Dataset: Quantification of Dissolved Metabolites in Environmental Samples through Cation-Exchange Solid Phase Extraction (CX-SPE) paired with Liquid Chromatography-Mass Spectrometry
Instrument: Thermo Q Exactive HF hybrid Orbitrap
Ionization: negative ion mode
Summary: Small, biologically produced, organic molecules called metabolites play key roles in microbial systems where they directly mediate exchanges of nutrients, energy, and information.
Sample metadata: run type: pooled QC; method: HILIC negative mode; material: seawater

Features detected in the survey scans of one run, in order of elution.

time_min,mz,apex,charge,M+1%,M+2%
0.45,257.240,4.3e4,-,-,-
0.46,177.041,3.6e4,-,-,-
0.48,61.017,1.4e5,-,-,-
0.48,80.916,4.1e4,-,-,-
0.48,269.104,3.9e4,-,-,-
0.49,205.051,4.7e4,-,-,-
0.51,89.014,2.2e5,-,-,-
0.51,115.029,9.7e4,-,-,-
0.51,131.044,7.8e4,-,-,-
0.51,215.105,4.6e4,-,-,-
0.51,119.036,4.3e4,-,-,-
0.51,222.078,4.0e4,-,-,-
0.51,132.039,3.9e4,-,-,-
0.51,61.010,3.7e4,-,-,-
0.51,226.074,3.6e4,-,-,-
0.56,238.128,6.8e4,-,-,-
0.56,265.158,5.2e4,-,-,-
0.57,227.618,3.8e4,-,-,-
0.57,114.055,3.6e4,-,-,-
0.59,110.939,4.2e4,-,-,-
0.61,337.907,1.2e5,-,-,-
0.61,167.053,1.1e5,-,-,-
0.64,251.106,4.8e4,-,-,-
0.64,212.134,4.6e4,-,-,-
0.64,134.055,4.2e4,-,-,-
0.65,122.035,2.5e5,-,-,-
0.65,176.046,3.8e4,-,-,-
0.70,113.060,4.8e4,-,-,-
0.70,386.183,3.6e4,-,-,-
0.72,185.154,3.7e4,-,-,-
0.73,167.053,1.2e5,-,-,-
0.75,61.002,1.8e5,-,-,-
0.75,212.016,5.6e4,-,-,-
0.76,117.091,5.4e4,-,-,-
0.79,131.044,4.6e4,-,-,-
0.79,119.048,4.2e4,-,-,-
0.79,239.093,3.8e4,-,-,-
0.81,122.035,2.5e5,-,-,-
0.81,227.601,3.7e4,-,-,-
0.84,125.899,3.7e4,-,-,-
0.86,226.181,3.8e4,-,-,-
0.86,61.010,3.6e4,-,-,-
0.87,184.109,6.4e4,-,-,-
0.89,272.019,1.8e5,-,-,-
0.89,134.072,1.7e5,-,-,-
0.89,61.017,1.2e5,-,-,-
0.89,178.073,4.0e4,-,-,-
0.91,193.073,4.1e4,-,-,-
0.97,167.053,1.1e5,-,-,-
0.97,241.218,4.2e4,-,-,-
0.97,117.055,3.6e4,-,-,-
1.00,172.051,4.0e4,-,-,-
1.00,261.114,3.8e4,-,-,-
1.02,158.008,2.8e5,-,-,-
1.02,68.024,6.2e4,-,-,-
1.02,225.077,4.6e4,-,-,-
1.02,232.925,4.2e4,-,-,-
1.03,104.024,1.0e5,-,-,-
1.03,212.131,8.8e4,-,-,-
1.03,61.027,7.3e4,-,-,-
1.03,93.020,6.6e4,-,-,-
1.03,145.983,4.9e4,-,-,-
1.03,82.960,4.7e4,-,-,-
1.03,141.066,3.8e4,-,-,-
1.03,135.039,3.7e4,-,-,-
1.05,111.055,2.7e5,-,-,-
1.05,108.056,2.4e5,-,-,-
1.05,138.067,2.3e5,-,-,-
1.05,162.067,2.2e5,-,-,-
1.05,123.067,2.1e5,-,-,-
1.05,97.040,1.8e5,-,-,-
1.05,134.072,1.8e5,-,-,-
1.05,108.019,1.6e5,-,-,-
1.05,149.046,1.6e5,-,-,-
1.05,190.073,1.4e5,-,-,-
1.05,69.008,1.2e5,-,-,-
1.05,94.040,9.0e4,-,-,-
1.05,84.019,8.8e4,-,-,-
1.05,98.035,8.8e4,-,-,-
1.05,148.062,8.5e4,-,-,-
1.05,84.044,8.3e4,-,-,-
1.05,135.030,7.9e4,-,-,-
1.05,211.074,7.6e4,-,-,-
1.05,151.062,7.4e4,-,-,-
1.05,94.004,6.5e4,-,-,-
1.05,117.045,6.3e4,-,-,-
1.05,185.046,6.3e4,-,-,-
1.05,137.046,6.2e4,-,-,-
1.05,223.074,4.9e4,-,-,-
1.05,137.071,4.2e4,-,-,-
1.05,177.042,4.1e4,-,-,-
1.05,139.062,4.1e4,-,-,-
1.05,179.093,4.0e4,-,-,-
1.05,97.003,3.9e4,-,-,-
1.05,164.057,3.8e4,-,-,-
1.05,134.055,3.8e4,-,-,-
1.06,107.024,2.6e5,-,-,-
1.06,67.029,1.7e5,-,-,-
1.06,161.046,1.3e5,-,-,-
1.06,111.019,1.1e5,-,-,-
1.06,79.029,9.9e4,-,-,-
1.06,120.020,8.3e4,-,-,-
1.06,473.284,8.0e4,-,-,-
1.06,179.057,7.0e4,-,-,-
1.06,155.036,6.7e4,-,-,-
1.06,123.019,5.8e4,-,-,-
1.06,119.035,5.5e4,-,-,-
1.06,172.071,5.0e4,-,-,-
1.06,152.082,4.6e4,-,-,-
1.06,419.188,3.9e4,-,-,-
1.06,170.028,3.9e4,-,-,-
1.08,135.056,1.2e5,-,-,-
1.08,95.975,1.1e5,-,-,-
1.08,196.065,1.0e5,-,-,-
1.08,191.094,9.3e4,-,-,-
1.08,201.089,7.2e4,-,-,-
1.08,212.016,6.5e4,-,-,-
1.08,378.146,5.7e4,-,-,-
1.08,61.009,5.0e4,-,-,-
1.08,193.073,4.7e4,-,-,-
1.08,205.073,4.5e4,-,-,-
1.08,207.089,4.0e4,-,-,-
1.08,215.068,4.0e4,-,-,-
1.10,135.067,2.6e5,-,-,-
1.10,61.017,1.5e5,-,-,-
1.10,204.089,1.2e5,-,-,-
1.10,188.058,8.0e4,-,-,-
1.10,176.057,7.8e4,-,-,-
1.10,230.105,7.8e4,-,-,-
1.10,142.040,7.2e4,-,-,-
1.10,281.249,4.7e4,-,-,-
1.10,131.061,4.1e4,-,-,-
1.10,220.084,4.1e4,-,-,-
1.10,108.032,4.0e4,-,-,-
1.10,240.101,3.9e4,-,-,-
1.10,157.086,3.9e4,-,-,-
1.10,178.073,3.7e4,-,-,-
1.10,231.100,3.7e4,-,-,-
1.10,116.071,3.5e4,-,-,-
1.11,167.053,1.3e5,-,-,-
1.11,339.905,6.3e4,-,-,-
1.11,61.010,5.6e4,-,-,-
1.11,239.113,5.3e4,-,-,-
1.11,227.588,5.2e4,-,-,-
1.11,207.050,4.8e4,-,-,-
1.11,127.076,4.0e4,-,-,-
1.13,228.205,3.9e4,-,-,-
1.13,421.170,3.7e4,-,-,-
1.13,136.862,3.6e4,-,-,-
1.13,215.083,3.6e4,-,-,-
1.13,158.016,3.6e4,-,-,-
1.14,212.019,9.8e4,-,-,-
1.14,117.020,5.0e4,-,-,-
1.14,157.012,4.7e4,-,-,-
1.14,241.218,4.6e4,-,-,-
1.14,166.014,4.5e4,-,-,-
1.14,266.117,4.1e4,-,-,-
1.16,122.035,3.1e5,-,-,-
1.16,66.009,3.0e5,-,-,-
1.16,95.024,3.0e5,-,-,-
1.16,93.008,2.7e5,-,-,-
1.16,177.078,2.7e5,-,-,-
1.16,175.062,2.5e5,-,-,-
1.16,99.019,2.2e5,-,-,-
1.16,116.024,2.0e5,-,-,-
1.16,89.014,1.8e5,-,-,-
1.16,189.078,1.8e5,-,-,-
1.16,174.078,1.5e5,-,-,-
1.16,202.074,1.4e5,-,-,-
1.16,200.094,1.4e5,-,-,-
1.16,210.079,1.3e5,-,-,-
1.16,76.987,1.1e5,-,-,-
1.16,165.078,1.1e5,-,-,-
1.16,133.059,9.1e4,-,-,-
1.16,134.059,7.1e4,-,-,-
1.16,215.105,5.7e4,-,-,-
1.16,176.094,4.9e4,-,-,-
1.16,226.074,4.7e4,-,-,-
1.16,178.062,4.7e4,-,-,-
1.16,96.044,4.1e4,-,-,-
1.16,132.020,3.8e4,-,-,-
1.16,248.080,3.6e4,-,-,-
1.17,173.083,2.2e5,-,-,-
1.17,198.079,2.0e5,-,-,-
1.17,161.083,1.7e5,-,-,-
1.17,119.061,1.6e5,-,-,-
1.17,160.062,1.3e5,-,-,-
1.17,160.051,1.3e5,-,-,-
1.17,183.067,1.3e5,-,-,-
1.17,156.056,1.1e5,-,-,-
1.17,119.024,1.1e5,-,-,-
1.17,164.082,9.5e4,-,-,-
1.17,188.094,9.1e4,-,-,-
1.17,147.031,7.7e4,-,-,-
1.17,187.098,6.5e4,-,-,-
1.17,242.105,5.3e4,-,-,-
1.17,143.071,5.0e4,-,-,-
1.17,76.003,4.9e4,-,-,-
1.17,240.089,4.8e4,-,-,-
1.17,100.960,4.8e4,-,-,-
1.17,154.062,4.5e4,-,-,-
1.19,227.105,6.6e4,-,-,-
1.22,264.101,4.1e4,-,-,-
1.22,158.055,3.9e4,-,-,-
1.24,227.580,3.8e4,-,-,-
1.25,123.901,1.0e5,-,-,-
1.25,61.017,9.6e4,-,-,-
1.25,146.047,6.7e4,-,-,-
1.25,197.083,6.0e4,-,-,-
1.25,182.047,5.7e4,-,-,-
1.25,61.027,5.6e4,-,-,-
1.25,158.035,5.5e4,-,-,-
1.25,252.101,5.4e4,-,-,-
1.25,129.045,4.2e4,-,-,-
1.27,139.975,4.0e4,-,-,-
1.28,157.086,3.8e4,-,-,-
1.28,269.250,3.7e4,-,-,-
1.28,125.899,3.7e4,-,-,-
1.30,157.012,4.7e4,-,-,-
1.30,254.105,3.9e4,-,-,-
1.31,108.019,2.0e5,-,-,-
1.31,355.099,1.4e5,-,-,-
1.31,297.154,1.0e5,-,-,-
1.31,265.148,8.5e4,-,-,-
1.31,134.864,7.9e4,-,-,-
1.31,205.051,4.9e4,-,-,-
1.31,471.944,4.1e4,-,-,-
1.31,167.836,3.7e4,-,-,-
1.33,147.019,4.5e4,-,-,-
1.33,250.145,4.2e4,-,-,-
1.33,173.957,3.8e4,-,-,-
1.38,122.035,3.1e5,-,-,-
1.38,66.009,2.9e5,-,-,-
1.38,61.002,2.0e5,-,-,-
1.38,94.040,7.8e4,-,-,-
1.38,61.027,5.8e4,-,-,-
1.38,256.022,4.8e4,-,-,-
1.38,83.043,3.9e4,-,-,-
1.38,76.003,3.7e4,-,-,-
1.39,165.041,1.3e5,-,-,-
1.39,257.240,4.5e4,-,-,-
1.41,252.088,1.5e5,-,-,-
1.41,421.113,1.2e5,-,-,-
1.41,61.017,1.2e5,-,-,-
1.41,251.096,1.0e5,-,-,-
1.41,207.139,7.3e4,-,-,-
1.41,76.987,6.7e4,-,-,-
1.41,149.027,6.0e4,-,-,-
1.41,176.094,3.8e4,-,-,-
1.41,334.182,3.7e4,-,-,-
1.41,309.172,3.6e4,-,-,-
1.41,164.066,3.5e4,-,-,-
1.43,239.129,7.5e4,-,-,-
1.43,247.138,7.5e4,-,-,-
1.43,168.989,6.0e4,-,-,-
1.43,351.038,5.1e4,-,-,-
1.44,209.155,1.4e5,-,-,-
1.44,247.098,8.6e4,-,-,-
1.44,195.139,5.2e4,-,-,-
1.44,247.061,5.0e4,-,-,-
1.44,298.073,4.6e4,-,-,-
1.46,293.177,2.9e5,1,21,-
1.46,326.087,2.3e5,1,25,-
1.46,224.056,2.1e5,-,-,-
1.46,281.119,8.3e4,-,-,-
1.46,297.114,5.3e4,-,-,-
1.46,236.105,3.9e4,-,-,-
1.46,329.140,3.8e4,-,-,-
1.46,197.154,3.8e4,-,-,-
1.47,185.154,2.1e5,-,-,-
1.47,255.026,1.7e5,-,-,-
1.47,227.990,1.5e5,-,-,-
1.47,277.145,1.1e5,-,-,-
1.47,167.053,1.0e5,-,-,-
1.47,193.087,8.0e4,-,-,-
1.47,269.140,6.4e4,-,-,-
1.47,229.018,6.0e4,-,-,-
1.47,301.145,4.8e4,-,-,-
1.47,312.173,4.7e4,-,-,-
1.47,303.124,4.4e4,-,-,-
1.49,237.129,2.1e5,-,-,-
1.49,278.119,1.9e5,-,-,-
1.49,224.093,1.3e5,-,-,-
1.49,237.092,1.0e5,-,-,-
1.49,226.995,6.2e4,-,-,-
1.49,305.083,5.5e4,-,-,-
1.49,223.029,5.3e4,-,-,-
1.49,233.021,5.1e4,-,-,-
1.49,283.135,5.1e4,-,-,-
1.49,229.124,4.9e4,-,-,-
1.49,299.130,4.7e4,-,-,-
1.49,117.055,4.7e4,-,-,-
1.49,315.071,4.7e4,-,-,-
1.49,267.161,3.7e4,-,-,-
1.50,255.103,2.1e5,-,-,-
1.50,64.000,7.5e4,-,-,-
1.50,289.055,6.6e4,-,-,-
1.50,271.134,6.4e4,-,-,-
1.50,279.124,6.2e4,-,-,-
1.50,226.010,5.6e4,-,-,-
1.50,261.077,5.4e4,-,-,-
1.52,281.151,1.4e5,-,-,-
1.52,221.155,6.5e4,-,-,-
1.52,235.113,6.3e4,-,-,-
1.52,169.834,4.9e4,-,-,-
1.52,91.039,4.1e4,-,-,-
1.54,253.145,2.4e5,-,-,-
1.54,210.023,2.1e5,-,-,-
1.54,187.134,1.1e5,-,-,-
1.54,239.060,9.1e4,-,-,-
1.54,140.071,7.2e4,-,-,-
1.54,287.130,6.5e4,-,-,-
1.54,263.093,5.7e4,-,-,-
1.54,315.034,4.6e4,-,-,-
1.55,65.997,3.0e5,-,-,-
1.55,173.118,1.8e5,-,-,-
1.55,197.020,1.5e5,-,-,-
1.55,209.097,1.4e5,-,-,-
1.55,243.103,1.0e5,-,-,-
1.55,308.028,8.7e4,-,-,-
1.57,100.985,2.8e5,-,-,-
1.57,61.017,2.2e5,-,-,-
1.57,207.082,1.8e5,-,-,-
1.57,193.050,1.6e5,-,-,-
1.57,167.053,1.5e5,-,-,-
1.57,269.083,1.4e5,-,-,-
1.57,259.098,1.1e5,-,-,-
1.57,219.067,7.5e4,-,-,-
1.58,148.113,2.9e5,-,-,-
1.58,92.050,2.2e5,-,-,-
1.58,221.082,2.0e5,-,-,-
1.58,199.134,1.5e5,-,-,-
1.58,217.087,1.2e5,-,-,-
1.58,206.163,9.2e4,-,-,-
1.60,202.108,2.7e5,-,-,-
1.60,116.934,2.5e5,-,-,-
1.60,135.035,2.1e5,-,-,-
1.60,129.988,1.8e5,-,-,-
1.60,287.039,1.8e5,-,-,-
1.60,63.961,1.3e5,-,-,-
1.60,146.097,1.3e5,-,-,-
1.60,179.071,1.2e5,-,-,-
1.60,211.067,1.1e5,-,-,-
1.60,156.066,8.5e4,-,-,-
1.60,166.957,7.9e4,-,-,-
1.60,233.082,7.5e4,-,-,-
1.62,238.109,2.7e5,-,-,-
1.62,283.629,2.2e5,-,-,-
1.62,267.067,1.7e5,-,-,-
1.62,239.141,1.3e5,-,-,-
1.62,229.063,1.0e5,-,-,-
1.62,245.119,9.6e4,-,-,-
1.62,191.108,9.1e4,-,-,-
1.62,231.103,8.9e4,-,-,-
1.62,328.156,8.8e4,-,-,-
1.62,145.983,7.4e4,-,-,-
1.63,165.055,2.8e5,-,-,-
1.63,306.881,1.7e5,-,-,-
1.63,196.025,1.6e5,-,-,-
1.63,91.980,1.5e5,-,-,-
1.63,227.565,1.1e5,-,-,-
1.63,239.106,1.1e5,-,-,-
1.63,89.023,1.0e5,-,-,-
1.63,273.114,8.9e4,-,-,-
1.63,275.093,7.6e4,-,-,-
1.63,144.975,6.1e4,-,-,-
1.65,198.059,2.4e5,-,-,-
1.65,250.037,2.1e5,-,-,-
1.65,226.010,1.6e5,-,-,-
1.65,215.165,1.5e5,-,-,-
1.65,159.102,1.3e5,-,-,-
1.65,61.027,1.2e5,-,-,-
1.65,207.139,1.1e5,-,-,-
1.66,211.000,2.8e5,-,-,-
1.66,111.055,2.5e5,-,-,-
1.66,177.078,2.5e5,-,-,-
1.66,134.072,2.3e5,-,-,-
1.66,198.079,2.3e5,-,-,-
1.66,253.051,2.1e5,-,-,-
1.66,121.040,2.0e5,-,-,-
1.66,116.024,1.9e5,-,-,-
1.66,225.090,1.6e5,-,-,-
1.66,161.083,1.6e5,-,-,-
1.66,89.013,1.6e5,-,-,-
1.66,235.122,1.4e5,-,-,-
1.66,202.074,1.4e5,-,-,-
1.66,161.046,1.4e5,-,-,-
1.66,160.051,1.3e5,-,-,-
1.66,107.037,1.3e5,-,-,-
1.66,200.094,1.2e5,-,-,-
1.66,135.056,1.2e5,-,-,-
1.66,219.103,9.6e4,-,-,-
1.66,61.010,8.4e4,-,-,-
1.66,191.094,8.2e4,-,-,-
1.66,139.076,6.7e4,-,-,-
1.68,186.079,3.1e5,-,-,-
1.68,90.009,3.0e5,-,-,-
1.68,262.055,2.7e5,-,-,-
1.68,172.062,2.7e5,-,-,-
1.68,173.083,2.7e5,-,-,-
